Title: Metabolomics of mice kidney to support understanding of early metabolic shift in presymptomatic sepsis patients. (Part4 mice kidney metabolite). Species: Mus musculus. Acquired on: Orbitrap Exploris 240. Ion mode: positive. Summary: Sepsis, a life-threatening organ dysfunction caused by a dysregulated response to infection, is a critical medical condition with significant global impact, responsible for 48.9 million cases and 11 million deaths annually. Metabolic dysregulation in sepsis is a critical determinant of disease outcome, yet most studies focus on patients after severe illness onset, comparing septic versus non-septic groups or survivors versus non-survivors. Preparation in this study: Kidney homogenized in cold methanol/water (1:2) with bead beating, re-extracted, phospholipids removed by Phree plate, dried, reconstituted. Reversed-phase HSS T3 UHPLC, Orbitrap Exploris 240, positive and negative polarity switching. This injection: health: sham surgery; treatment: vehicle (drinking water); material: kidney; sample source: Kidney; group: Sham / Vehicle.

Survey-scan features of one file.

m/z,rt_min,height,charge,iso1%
741.411,6.98,6.1e5,-,-
760.402,6.98,5.9e5,-,-
871.458,6.98,5.6e5,-,-
901.837,6.99,2.1e6,-,-
826.687,6.99,2.1e6,3,170
572.999,6.99,2.0e6,3,100
700.042,6.99,1.9e6,3,102
886.251,6.99,1.8e6,-,-
709.017,6.99,1.7e6,-,-
763.633,6.99,1.6e6,-,-
886.652,6.99,1.5e6,-,-
886.451,6.99,1.4e6,-,-
826.604,6.99,1.3e6,-,-
738.544,6.99,1.2e6,-,-
886.050,6.99,1.2e6,-,-
858.994,6.99,1.0e6,-,-
775.436,6.99,7.8e5,-,-
708.731,6.99,7.4e5,-,-
738.374,6.99,7.3e5,3,215
401.262,6.99,6.9e5,-,-
775.768,6.99,4.8e5,-,-
826.853,7.00,3.9e6,-,-
826.936,7.00,3.5e6,-,-
763.326,7.00,3.3e6,-,-
826.769,7.00,3.1e6,3,83
763.402,7.00,3.1e6,-,-
213.160,7.00,2.9e6,-,-
763.249,7.00,2.8e6,-,-
763.480,7.00,2.6e6,-,-
902.020,7.00,2.5e6,-,-
763.172,7.00,2.5e6,-,-
901.929,7.00,2.1e6,-,-
763.557,7.00,1.9e6,-,-
902.110,7.00,1.8e6,-,-
827.185,7.00,1.6e6,-,-
901.747,7.00,1.6e6,-,-
618.349,7.00,1.5e6,-,-
902.200,7.00,1.2e6,-,-
320.207,7.00,9.9e5,-,-
708.947,7.00,9.8e5,-,-
763.097,7.00,9.6e5,-,-
763.713,7.00,8.8e5,-,-
902.295,7.00,8.3e5,-,-
618.098,7.00,7.9e5,-,-
686.371,7.00,5.8e5,-,-
610.305,7.00,4.8e5,-,-
765.019,7.00,4.5e5,-,-
86.096,7.00,3.1e5,-,-
760.823,7.01,1.9e6,-,-
760.622,7.01,1.6e6,-,-
761.025,7.01,1.2e6,-,-
761.224,7.01,1.1e6,-,-
708.874,7.01,1.1e6,-,-
760.426,7.01,1.1e6,-,-
891.483,7.01,7.9e5,-,-
901.658,7.01,7.6e5,-,-
352.166,7.01,7.3e5,-,-
113.060,7.01,6.3e5,-,-
834.032,7.01,5.9e5,-,-
665.376,7.01,3.9e5,-,-
570.847,7.02,4.0e6,2,62
659.837,7.02,3.0e6,2,65
413.183,7.02,2.9e6,-,-
783.685,7.02,2.7e6,2,68
585.373,7.02,2.5e6,-,-
627.350,7.02,2.0e6,-,-
627.150,7.02,1.9e6,-,-
609.312,7.02,1.6e6,2,59
627.551,7.02,1.3e6,-,-
626.949,7.02,1.1e6,-,-
833.835,7.02,1.0e6,-,-
515.258,7.02,1.0e6,3,93
753.655,7.02,4.9e5,-,-
189.073,7.02,3.7e5,-,-
408.250,7.02,3.5e5,-,-
364.223,7.04,2.8e6,-,-
625.895,7.04,2.8e6,2,67
736.865,7.04,2.5e6,2,78
783.436,7.04,2.1e6,2,131
823.937,7.04,1.7e6,2,58
636.091,7.04,1.5e6,-,-
823.687,7.04,1.4e6,2,135
786.093,7.04,1.3e6,3,77
630.354,7.04,1.2e6,-,-
563.809,7.04,9.5e5,-,-
749.898,7.04,7.5e5,-,-
753.407,7.04,6.1e5,2,126
522.793,7.04,5.3e5,-,-
317.125,7.04,4.6e5,-,-
797.411,7.04,4.3e5,-,-
662.824,7.05,3.0e6,2,60
787.189,7.05,2.4e6,2,72
787.440,7.05,2.3e6,-,-
673.021,7.05,2.1e6,3,126
630.153,7.05,1.6e6,-,-
629.952,7.05,1.5e6,-,-
376.225,7.05,1.5e6,-,-
786.940,7.05,1.2e6,1,59
784.798,7.05,1.1e6,-,-
636.342,7.05,1.1e6,-,-
780.419,7.05,8.4e5,-,-
635.841,7.05,8.3e5,-,-
630.555,7.05,8.2e5,-,-
847.454,7.05,7.6e5,-,-
762.410,7.05,7.4e5,-,-
972.516,7.05,5.4e5,-,-
830.437,7.05,5.4e5,-,-
773.194,7.05,4.7e5,-,-
749.204,7.05,3.9e5,-,-
645.347,7.06,3.1e6,-,-
645.181,7.06,2.9e6,3,72
741.413,7.06,2.8e6,1,15
953.262,7.06,2.5e6,-,-
800.396,7.06,2.2e6,-,-
762.812,7.06,1.7e6,-,-
741.161,7.06,1.7e6,2,87
972.763,7.06,1.7e6,2,82
645.682,7.06,1.7e6,-,-
973.012,7.06,1.5e6,-,-
203.121,7.06,1.3e6,-,-
953.764,7.06,1.2e6,-,-
645.014,7.06,1.2e6,-,-
629.752,7.06,1.1e6,-,-
863.445,7.06,1.0e6,-,-
973.513,7.06,7.8e5,-,-
785.598,7.06,5.9e5,-,-
864.149,7.06,5.9e5,-,-
953.012,7.07,2.0e6,2,84
762.610,7.07,1.5e6,-,-
346.234,7.07,1.1e6,-,-
952.762,7.07,8.9e5,-,-
777.730,7.07,7.0e5,-,-
757.767,7.07,6.0e5,-,-
719.708,7.07,5.6e5,-,-
378.239,7.07,4.7e5,-,-
721.032,7.08,3.7e6,3,122
865.679,7.08,3.5e6,-,-
683.894,7.08,3.4e6,-,-
720.899,7.08,3.4e6,1,35
903.431,7.08,3.4e6,2,116
683.643,7.08,3.3e6,2,45
696.700,7.08,3.0e6,3,103
602.623,7.08,2.6e6,3,88
819.656,7.08,2.0e6,-,-
819.456,7.08,2.0e6,1,65
683.215,7.08,1.9e6,-,-
683.048,7.08,1.4e6,3,189
819.857,7.08,1.4e6,-,-
618.201,7.08,1.4e6,-,-
541.026,7.08,1.3e6,-,-
770.733,7.08,1.2e6,3,114
723.401,7.08,1.0e6,3,127
705.144,7.08,1.0e6,3,70
777.897,7.08,9.0e5,-,-
763.213,7.08,8.6e5,-,-
618.487,7.08,8.5e5,-,-
910.853,7.08,7.6e5,3,137
605.375,7.08,7.4e5,-,-
325.222,7.08,6.2e5,-,-
796.404,7.08,5.7e5,-,-
443.323,7.09,3.2e6,-,-
769.335,7.09,2.9e6,1,20
769.061,7.09,2.8e6,-,-
769.152,7.09,2.7e6,-,-
845.965,7.09,2.5e6,-,-
864.877,7.09,2.1e6,-,-
865.881,7.09,1.9e6,-,-
845.767,7.09,1.6e6,2,102
465.305,7.09,1.3e6,-,-
723.569,7.09,1.3e6,3,66
769.423,7.09,1.3e6,-,-
782.107,7.09,1.3e6,-,-
768.971,7.09,1.2e6,-,-
769.517,7.09,1.2e6,1,72
940.185,7.09,9.5e5,-,-
846.463,7.09,9.5e5,-,-
856.117,7.09,8.9e5,3,159
705.307,7.09,8.3e5,-,-
616.388,7.09,7.8e5,-,-
796.607,7.09,7.8e5,-,-
706.393,7.09,7.2e5,-,-
770.609,7.09,6.3e5,-,-
789.853,7.09,5.4e5,-,-
846.067,7.10,3.9e6,-,-
812.941,7.10,3.3e6,2,86
845.867,7.10,3.0e6,-,-
769.244,7.10,2.8e6,-,-
846.167,7.10,2.4e6,-,-
834.432,7.10,2.0e6,-,-
449.276,7.10,2.0e6,-,-
939.852,7.10,1.8e6,-,-
908.459,7.10,1.5e6,3,122
758.727,7.10,1.4e6,3,176
824.712,7.10,1.4e6,-,-
569.549,7.10,1.3e6,-,-
846.367,7.10,1.2e6,1,40
834.768,7.10,1.2e6,-,-
604.371,7.10,1.1e6,-,-
939.742,7.10,1.0e6,3,102
804.682,7.10,8.5e5,-,-
